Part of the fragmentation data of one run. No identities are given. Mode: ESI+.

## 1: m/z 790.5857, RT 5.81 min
117.0917 34
131.0039 17
175.1357 20
192.9825 11
241.1974 19
291.2185 11
310.2042 16
318.7159 11
335.0112 17
728.9370 16
737.9735 12
772.9689 15
784.0459 12
790.5800 100

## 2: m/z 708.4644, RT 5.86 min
460.8868 15
535.5261 16
565.5284 10
661.4568 13
666.3695 23
680.4756 14
684.7559 16
706.1367 18
706.5477 13
708.4554 100

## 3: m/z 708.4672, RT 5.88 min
193.0390 25
195.0623 20
271.0389 30
281.1041 27
359.2117 20
539.2061 21
571.2405 20
574.5449 20
575.0287 31
644.0168 21
651.0623 20
661.4462 39
677.9328 21
708.4761 100

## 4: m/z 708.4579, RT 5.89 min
196.9897 14
215.0394 14
232.8866 11
251.0849 15
280.1787 16
281.0830 11
322.2625 11
367.1360 8
565.4941 9
604.9659 12
661.4507 32
704.5157 9
705.9935 11
708.4546 100

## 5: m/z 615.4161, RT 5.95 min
87.0181 40
87.0435 100
120.0853 25
145.0838 23
207.9228 40
241.9448 22
245.9361 27
265.9414 33
268.9289 21
422.1569 22
558.7569 24
573.3465 36
574.3625 49
615.4128 51

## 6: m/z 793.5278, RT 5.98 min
113.9491 8
115.0729 9
175.1314 8
394.0338 8
401.0161 8
433.2398 8
647.4376 10
667.0765 10
699.9898 10
703.0248 7
756.0980 8
790.6031 8
791.5823 23
793.5280 100

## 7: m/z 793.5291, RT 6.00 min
133.1031 9
283.1152 7
314.9792 6
451.3462 8
592.8776 8
603.0495 7
712.0518 8
719.3460 5
752.0383 6
756.9932 6
759.6662 6
777.0408 6
790.5837 15
793.5270 100

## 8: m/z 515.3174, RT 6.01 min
144.0645 8
188.9235 9
311.1852 14
380.2079 8
413.2888 7
458.4668 10
468.2114 13
469.3110 13
471.3185 10
475.0384 8
493.0407 13
493.1728 9
501.2498 7
515.3224 100

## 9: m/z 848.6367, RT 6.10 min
101.0942 14
117.0902 47
139.0516 12
142.9478 22
189.9927 12
217.1371 11
243.2105 13
300.2545 17
349.2169 19
362.3080 13
414.0607 11
723.3729 13
742.9987 27
848.6358 100

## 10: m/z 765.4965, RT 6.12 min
123.1168 7
145.9369 9
309.1581 9
421.1909 9
421.2372 9
423.2393 9
640.9312 9
713.5410 7
719.4868 11
720.4971 10
750.7036 7
763.1979 9
763.3123 7
765.4973 100

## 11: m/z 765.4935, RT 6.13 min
145.1044 8
201.1709 6
247.1503 7
265.0141 11
266.7184 12
327.2672 6
348.1878 7
369.2448 9
661.9108 9
697.9521 7
719.4789 11
725.9539 8
761.5505 12
765.4958 100

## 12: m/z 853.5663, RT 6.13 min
173.1325 41
175.1316 66
234.1779 55
363.0139 50
367.0393 52
552.0428 52
563.3279 57
680.8619 100
737.4831 61
743.4552 52
782.8949 59
786.9874 45
816.0369 43
837.5568 43

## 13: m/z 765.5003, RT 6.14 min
328.0443 4
328.1860 9
357.2138 7
367.7730 4
456.2764 8
463.1760 5
617.0116 7
680.8860 5
682.4369 5
719.4968 12
725.0167 5
745.8591 6
763.2338 6
765.5012 100

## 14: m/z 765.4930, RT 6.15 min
233.1710 7
320.2131 5
336.2013 7
622.9117 6
661.4454 6
695.9915 5
719.4825 13
726.9705 8
740.9823 6
746.5590 7
748.3456 6
762.5534 9
762.8629 7
765.4952 100

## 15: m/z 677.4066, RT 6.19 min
183.0653 8
184.0738 6
207.0033 6
226.1210 7
308.9620 5
537.4122 5
582.3919 7
603.0414 8
619.8033 6
622.0312 6
631.3928 20
632.4172 6
674.4761 6
677.4063 100

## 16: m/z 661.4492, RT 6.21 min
124.0806 8
177.1127 10
180.1157 10
265.1694 7
284.0979 9
347.1979 6
358.1206 7
417.2032 6
434.1435 13
442.1730 6
545.9277 6
619.4187 13
621.4169 6
661.4535 100

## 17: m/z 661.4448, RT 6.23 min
391.2191 6
450.7889 5
488.1476 6
523.4977 5
574.0600 4
598.0625 5
619.3369 5
619.4265 5
620.1822 6
641.4588 5
644.4700 4
658.0878 6
658.4865 13
661.4501 100

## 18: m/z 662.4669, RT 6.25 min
99.9837 15
148.9740 12
227.1868 12
301.1449 21
302.0178 17
391.1064 12
436.9146 25
439.2140 13
470.7669 23
477.9920 17
526.0830 21
662.4672 100

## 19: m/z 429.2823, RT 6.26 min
100.1124 10
189.1666 7
300.0007 5
368.2959 13
369.2275 6
385.8079 10
401.2852 9
415.2160 7
427.3096 7
429.2855 100

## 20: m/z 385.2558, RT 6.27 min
80.9468 5
107.0715 8
195.0826 11
221.0089 6
269.1821 10
338.3494 5
339.2288 7
356.1456 7
366.7440 11
370.0280 9
383.2754 11
383.3197 6
385.2560 100

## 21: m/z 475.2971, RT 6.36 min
109.0636 12
147.1192 12
169.0296 9
251.0473 57
307.1117 54
308.1125 17
363.1699 53
364.1749 34
419.2341 88
420.2526 18
437.2593 10
457.2605 10
473.2807 10
475.3004 100

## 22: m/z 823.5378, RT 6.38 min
81.0685 10
129.0939 6
145.0064 8
360.2280 6
408.9536 8
437.9395 6
488.2249 6
549.5306 8
567.5855 9
580.8040 8
819.5758 12
821.3444 8
821.9525 9
823.5375 100

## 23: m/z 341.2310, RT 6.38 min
191.0232 10
198.9033 7
281.1277 10
323.2480 11
325.1743 8
341.2301 100

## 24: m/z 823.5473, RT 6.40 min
259.9586 6
308.1146 7
312.7882 8
352.9239 8
422.1811 9
433.2102 9
479.4101 5
543.2574 10
557.0506 5
777.5219 7
816.4018 5
819.5685 6
820.6049 13
823.5482 100

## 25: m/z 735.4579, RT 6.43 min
176.1398 8
244.0095 7
414.0143 6
433.2329 6
457.2899 10
519.2759 6
528.9386 8
591.0840 6
632.4091 7
648.4109 7
689.4489 15
690.4532 8
693.0698 6
735.4506 100

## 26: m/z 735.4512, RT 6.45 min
86.0984 5
115.0731 3
125.0387 6
292.1280 5
313.1915 4
346.2394 3
362.7553 4
398.2423 3
631.3837 3
689.4493 12
690.1176 4
690.4446 5
692.4544 3
735.4481 100

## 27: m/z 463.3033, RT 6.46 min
117.0931 11
121.0621 7
151.1003 14
191.1166 8
217.0804 8
219.0529 11
335.0898 6
403.9760 6
405.2597 10
421.2234 7
441.9155 5
461.2930 7
463.3056 100

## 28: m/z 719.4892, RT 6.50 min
82.9424 8
113.0967 4
315.0977 4
320.9874 4
398.1903 4
606.6337 5
637.3542 4
676.0945 4
677.4509 6
703.4081 7
713.0273 5
715.5502 4
716.4714 5
719.4911 100

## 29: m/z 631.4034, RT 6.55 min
137.0619 9
140.0768 8
226.1152 7
257.2520 7
270.8484 9
332.2999 7
356.1814 9
423.2959 10
538.9890 8
573.3710 8
585.4012 16
618.3404 8
628.4608 8
631.4003 100

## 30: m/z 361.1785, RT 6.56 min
98.9843 3
155.0973 3
255.2321 4
268.9777 4
289.1045 7
293.1552 8
341.2468 3
358.3385 4
361.1774 100

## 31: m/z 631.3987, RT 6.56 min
87.0409 9
152.9808 8
219.1108 11
244.9977 9
299.0600 8
301.1820 6
312.1897 7
349.1027 8
410.8153 9
519.0292 8
554.8763 7
585.3947 9
628.4565 11
631.3927 100

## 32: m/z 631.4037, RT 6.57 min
183.8961 7
204.1299 6
286.0052 8
312.2900 6
323.3066 9
335.0195 8
527.3540 8
545.3116 7
545.9662 6
612.3736 6
619.7587 9
627.3168 6
629.3613 9
631.4035 100

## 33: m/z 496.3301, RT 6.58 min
85.1025 10
117.0923 11
204.0872 6
214.9363 7
233.1782 9
297.1501 13
301.2252 10
319.2167 8
370.9646 6
408.3418 8
429.2216 7
455.2490 10
493.8297 9
496.3295 100

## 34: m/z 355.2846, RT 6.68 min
95.0137 9
95.0843 8
147.0853 6
172.0856 6
210.1092 7
262.0228 8
290.2996 10
295.2847 6
313.2879 14
331.2982 23
336.2592 9
349.2961 7
353.1973 7
355.2805 100

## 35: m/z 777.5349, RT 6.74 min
139.1151 9
156.9896 6
157.1230 8
181.0771 6
190.1206 7
233.1283 5
242.2896 7
293.1865 6
367.2244 6
399.1852 6
755.1111 7
756.5394 7
774.1910 9
777.5298 100

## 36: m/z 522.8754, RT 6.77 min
99.0819 18
117.0931 100
133.0888 48
175.1323 76
191.1438 20
213.1134 19
215.1460 36
273.1370 25
340.9554 21
381.0115 24
455.1592 21
476.1387 24
478.8326 24
520.2686 64

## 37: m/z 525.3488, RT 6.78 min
113.1346 10
117.0995 16
175.1332 7
184.2100 7
239.1432 9
277.8322 8
299.0686 11
327.2017 22
383.3325 7
405.2178 8
506.5483 8
509.4175 16
511.3590 9
525.3514 100

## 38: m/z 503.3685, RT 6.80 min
101.0932 14
117.0904 100
166.1263 7
175.1307 24
189.9601 7
195.1508 10
233.1756 30
291.2247 16
293.2058 8
338.2015 7
360.9927 11
367.2745 10
500.4498 7
501.3213 12

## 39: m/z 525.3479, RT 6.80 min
89.0606 10
117.0896 10
133.0863 13
157.1041 12
242.2878 17
329.0465 16
351.2220 9
429.2884 19
454.0720 11
509.3246 12
509.4004 29
509.4453 13
510.4040 12
525.3525 100

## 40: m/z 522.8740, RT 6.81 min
81.0322 30
81.0671 34
89.0590 48
175.1352 39
186.1261 75
276.1259 30
302.2028 34
315.2892 29
394.9143 30
487.4534 42
509.4008 100
513.0721 28
520.2665 41
520.8861 32

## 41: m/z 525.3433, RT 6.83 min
87.0446 9
90.0592 11
133.0785 10
134.0885 14
186.1253 8
186.8754 20
327.2082 11
345.1954 8
351.2624 10
355.1904 9
426.2460 7
467.9031 8
509.4228 8
525.3486 100

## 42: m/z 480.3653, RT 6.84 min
89.0588 10
103.0351 14
177.1158 7
190.0487 7
211.1310 8
283.1682 11
292.2192 11
303.2702 8
323.8810 8
395.2468 10
428.3698 6
431.0430 9
465.3767 19
480.3704 100

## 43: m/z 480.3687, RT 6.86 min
85.1021 7
177.0365 7
226.0429 5
242.0794 6
269.1868 8
270.2574 6
292.2218 19
353.2776 6
364.1881 6
414.0348 6
465.3422 7
465.3884 10
477.2873 6
480.3690 100

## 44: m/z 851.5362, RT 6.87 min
80.9472 6
87.0440 36
157.1033 9
322.2559 6
339.1694 9
347.1599 6
498.2803 6
565.3528 10
710.9867 7
718.4730 7
794.2936 10
805.5127 12
847.5836 10
851.5338 100

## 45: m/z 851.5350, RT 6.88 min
184.1755 5
264.9764 5
519.2502 5
614.9220 5
742.4970 5
805.5516 10
806.4939 5
809.0167 5
828.9782 5
847.5845 6
848.5377 6
848.6009 8
849.3045 6
851.5296 100

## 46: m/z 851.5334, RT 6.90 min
87.0365 3
181.9478 4
221.1500 4
262.1646 4
285.2611 4
541.7548 3
692.1017 3
776.0337 4
791.9569 4
805.5367 16
806.5483 4
847.5828 5
848.6009 6
851.5397 100

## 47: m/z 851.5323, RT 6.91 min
204.1345 4
233.1618 4
267.2653 4
299.2665 5
339.2620 4
412.2118 4
587.1864 4
805.5253 6
806.5251 12
847.5813 26
848.6032 6
849.5771 6
849.6405 4
851.5363 100

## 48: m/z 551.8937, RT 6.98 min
89.0582 42
117.0912 45
133.0860 47
137.1079 42
186.1215 48
195.0870 60
215.1440 100
245.1716 69
281.0540 48
367.2770 45
422.9788 61
448.2174 55
488.3491 44
524.8665 52

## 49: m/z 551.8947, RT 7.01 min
101.0979 27
104.0690 34
117.0915 98
142.0205 28
186.1195 57
215.1463 100
244.1609 33
283.1616 29
354.2737 38
489.1279 36
508.2061 28
543.8889 33
549.0530 34
551.8913 30

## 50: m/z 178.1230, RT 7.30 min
91.0543 8
119.0315 5
119.0498 26
149.0215 7
178.1238 100

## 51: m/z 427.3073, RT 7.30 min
336.3223 5
391.9486 3
427.3019 100

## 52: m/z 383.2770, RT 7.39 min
143.0098 3
260.7614 6
323.1537 4
350.2367 3
381.2210 4
381.3336 4
383.2764 100

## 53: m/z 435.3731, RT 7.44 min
85.1008 7
97.1015 5
98.9448 5
98.9839 100
111.1165 5
116.9952 23
159.1161 4
195.0621 3
237.1815 4
267.1663 13
312.2983 5
330.1938 5
391.3381 4
393.8406 4

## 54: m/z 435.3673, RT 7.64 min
98.9842 100
100.9823 5
116.9973 12
156.9971 4
165.1176 4
198.9902 4
263.2286 4
267.1655 9
268.1790 6
285.1854 5
323.1479 4
421.3413 7
433.2268 3
433.2928 3

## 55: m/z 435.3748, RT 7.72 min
89.0570 4
98.9830 100
116.9970 20
171.1418 2
174.1258 2
183.2070 4
197.0141 3
246.9919 3
266.1279 3
267.1654 2
281.1158 4
301.2105 6
407.7837 5

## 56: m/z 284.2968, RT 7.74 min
88.0725 4
121.1014 3
136.1142 2
155.1454 3
194.0873 4
194.9862 3
208.8829 3
223.2385 4
242.2823 4
259.8791 5
265.2489 3
266.2593 3
267.1414 2
284.2953 100

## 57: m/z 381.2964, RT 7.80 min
109.0266 5
123.1180 5
127.0793 6
244.0488 4
283.8575 11
296.2953 5
321.3104 5
338.3375 29
339.3411 6
379.1953 4
379.3105 4
381.3004 100

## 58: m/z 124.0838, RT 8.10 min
122.8713 6
123.3680 7
124.0353 18
124.0884 100
124.2526 5

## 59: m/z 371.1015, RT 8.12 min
91.0564 64
147.1146 9
167.0534 14
225.0356 10
228.0182 11
266.8356 9
268.9722 33
281.0524 26
285.0084 100
299.0655 25
308.1902 9
355.0710 99
356.0692 85
356.3316 10

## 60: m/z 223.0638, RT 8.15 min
137.9665 20
138.0926 19
156.9836 36
159.9461 20
175.9669 19
177.9606 17
180.9667 11
181.9287 14
190.9997 32
200.9735 97
207.0253 15
209.0119 73
223.0660 100

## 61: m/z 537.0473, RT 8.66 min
81.0307 30
87.0430 55
115.0725 24
117.0922 86
175.1305 37
186.1234 22
215.1452 39
282.2799 100
283.2870 22
291.2200 31
299.3050 18
307.1364 20
371.0989 23
371.2500 18

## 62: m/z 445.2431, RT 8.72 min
117.0723 7
149.1320 8
175.1136 8
181.9540 9
213.1230 7
220.0924 7
287.2066 8
314.7339 9
340.9084 10
359.0367 11
429.0905 8
431.0823 7
443.3158 38
445.2389 100

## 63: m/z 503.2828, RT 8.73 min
85.1007 7
87.0437 7
162.9101 9
165.0874 7
177.1140 8
220.9592 7
250.1022 11
265.0835 7
281.0402 7
353.7265 13
393.1629 10
485.3436 7
501.3335 17
503.2825 100

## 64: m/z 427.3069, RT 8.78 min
98.0675 7
165.0863 7
177.0909 7
193.0811 7
205.1212 9
235.1010 7
242.2865 7
418.8223 7
424.5041 7
425.4970 5
427.3065 100

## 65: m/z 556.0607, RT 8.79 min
81.0277 20
108.0881 25
117.0243 13
117.0900 100
157.1220 14
175.1377 50
176.1340 16
186.1252 41
233.1730 39
244.1641 14
447.3009 19
530.8356 12
553.3552 13
554.3944 14

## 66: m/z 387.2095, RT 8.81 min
121.1020 27
151.0288 31
174.9929 29
203.0804 25
283.1575 29
296.1880 27
339.2634 26
339.3456 68
341.1967 100
353.2917 24
369.3440 24
385.2194 23
385.2575 67
385.3465 23

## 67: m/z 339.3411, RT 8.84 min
111.1189 34
125.1026 54
125.1282 44
137.1309 46
153.1301 41
155.1417 33
180.8719 36
198.1882 46
211.2104 41
226.2149 39
303.3086 100
321.3207 31
323.2780 56
337.2694 43

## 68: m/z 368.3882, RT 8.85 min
97.0960 6
117.0919 7
183.1792 8
184.0720 6
184.1895 7
257.0999 6
267.2272 6
285.0143 6
293.2763 8
323.2305 8
351.2771 6
355.0657 5
366.2946 6
368.3893 100

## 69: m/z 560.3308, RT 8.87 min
84.0462 64
100.0832 21
117.0934 100
123.0873 27
152.1489 25
175.1288 32
185.1145 24
189.1340 22
193.0902 22
197.1227 26
211.0696 24
233.1686 33
389.2529 21
515.3173 21

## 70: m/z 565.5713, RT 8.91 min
117.0904 31
157.1128 10
233.1802 10
281.2932 20
282.2804 65
283.2815 19
299.3072 15
309.3263 26
310.3109 73
311.3144 18
327.3420 13
562.3272 16
563.3894 11
565.5662 100

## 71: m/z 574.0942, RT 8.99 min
81.0319 22
101.0950 20
117.0921 100
175.1307 27
186.1041 13
186.1267 17
215.1420 19
233.1756 51
234.1813 17
291.2094 23
387.2437 13
429.2823 16
519.1093 12
572.0410 25

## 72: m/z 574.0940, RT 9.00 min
81.0315 14
87.0428 11
117.0904 100
119.0920 9
137.1057 14
175.1350 64
186.1268 31
215.1492 8
233.1758 19
244.1637 9
291.2139 9
323.3061 8
571.3976 10
572.0249 30

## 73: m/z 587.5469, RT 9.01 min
117.0899 2
158.1295 2
175.1326 3
186.1257 2
242.2971 2
243.9437 3
271.8294 2
327.9020 2
455.9817 2
473.2586 2
539.3481 2
558.0121 5
586.0414 14
587.5500 100

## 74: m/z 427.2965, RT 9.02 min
87.0425 80
117.0888 63
123.1171 46
165.0956 100
191.1069 65
208.9118 52
219.9596 72
285.8038 43
336.3171 63
400.9947 48
424.4743 43
424.6623 54

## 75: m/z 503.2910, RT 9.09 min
172.9825 38
175.1299 30
184.1036 31
205.0440 38
219.1395 30
279.2598 27
332.1498 28
342.9911 33
360.8722 38
399.2350 57
457.2761 74
461.0311 31
485.3645 30
501.3500 100

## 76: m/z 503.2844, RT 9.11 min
121.0241 10
123.0248 7
155.0847 7
175.0579 8
225.1526 12
243.0033 7
246.8353 13
287.2711 10
385.2484 9
446.2342 9
501.3293 9
501.4269 10
501.4775 7
503.2836 100

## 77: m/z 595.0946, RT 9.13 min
88.0473 15
117.0896 34
175.1324 100
186.1274 19
203.1267 24
233.1792 13
244.1660 17
262.2022 17
273.1980 13
309.3303 15
310.3116 78
327.3351 15
360.2526 14
407.3072 21

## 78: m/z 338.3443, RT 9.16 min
85.0999 6
97.1007 12
121.1025 6
131.0731 11
139.0085 7
153.1312 7
159.1594 7
173.1175 8
233.1175 7
266.1042 8
293.2025 9
303.3005 6
320.2503 8
338.3417 100

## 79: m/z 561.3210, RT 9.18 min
87.0462 5
281.2954 15
282.2782 100
299.3086 11
309.3198 4
310.3112 90
311.3164 3
327.3383 12
457.2747 4
515.3143 5
516.3391 3
559.3805 25
559.5064 4
561.3268 24

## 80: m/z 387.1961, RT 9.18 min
98.9836 21
103.0512 22
167.0570 20
189.0056 21
225.0377 27
273.2140 22
283.1549 44
286.1246 21
302.1017 24
339.3608 22
341.1904 40
341.2390 27
385.2567 100
385.2896 34

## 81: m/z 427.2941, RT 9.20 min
81.0721 74
85.1001 80
87.0430 80
131.0525 74
135.0796 97
167.0128 86
167.0413 83
167.0756 97
170.1058 100
172.1267 69
227.0385 74
315.3006 71
336.3197 89
410.7911 71

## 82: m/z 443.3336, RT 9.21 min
109.1000 8
133.0664 15
149.0264 16
179.1053 10
216.1057 10
226.2170 9
307.1963 10
341.2024 7
399.2364 16
428.3676 7
429.0917 9
441.2303 16
441.3651 10
443.3346 100

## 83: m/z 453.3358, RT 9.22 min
95.0865 9
98.9817 8
145.0836 9
147.1202 8
155.1059 9
173.0803 9
187.0362 47
188.0442 6
240.1521 8
262.1899 7
310.3365 7
353.3043 7
423.3405 8
453.3366 100

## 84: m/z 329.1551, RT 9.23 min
140.0777 7
185.0981 9
187.0959 12
205.1948 6
235.8946 7
245.1974 15
283.1478 11
310.3088 12
310.3312 8
311.3205 6
313.2755 9
327.2064 8
329.1600 100

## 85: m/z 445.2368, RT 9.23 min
91.0551 5
97.0998 5
149.0239 7
149.1379 5
202.0972 6
262.0883 7
353.2274 5
399.2444 6
403.8365 5
442.3198 6
442.4438 5
443.2919 19
443.3340 81
445.2402 100

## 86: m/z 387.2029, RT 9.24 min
109.0480 5
123.1130 4
136.0361 5
162.9068 4
222.8905 7
225.0232 4
321.3211 4
338.1928 4
339.3431 10
341.1943 15
370.2181 4
385.2552 33
385.2870 14
387.2027 100

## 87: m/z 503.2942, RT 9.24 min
173.0134 26
197.1358 28
203.1765 36
233.1674 27
241.1298 27
242.2856 29
364.4202 51
399.1993 29
431.3907 28
457.2904 65
467.1122 36
500.3756 26
501.3446 100
501.4193 33

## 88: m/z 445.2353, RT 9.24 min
81.0720 5
111.0419 5
111.0818 5
149.0267 13
164.0893 5
185.0206 5
225.0445 5
227.0732 5
320.2510 7
353.1492 5
399.2363 12
442.3932 5
443.3353 99
445.2416 100

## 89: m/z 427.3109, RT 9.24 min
147.1164 5
167.0704 6
177.0975 7
187.0745 4
193.1311 4
229.0996 5
233.1524 4
279.1646 5
287.1797 4
408.3145 6
408.3765 4
425.2544 4
425.3678 6
427.3054 100

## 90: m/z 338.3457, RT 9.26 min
81.0688 6
96.0911 5
97.1021 11
100.0787 9
109.0999 12
141.0703 6
156.1404 6
176.0616 5
179.1847 6
191.1457 7
209.1823 5
268.2745 8
321.3239 13
338.3429 100

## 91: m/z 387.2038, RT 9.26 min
190.9105 10
199.1343 9
224.0662 6
240.2318 9
295.1863 6
338.3436 5
339.3556 9
340.3419 5
341.1950 22
342.1959 5
385.2560 44
385.3373 13
387.2006 100

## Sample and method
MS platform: maXis
Study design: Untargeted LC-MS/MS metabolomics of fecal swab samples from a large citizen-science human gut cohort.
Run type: blank
Data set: AmericanGut3K dataset
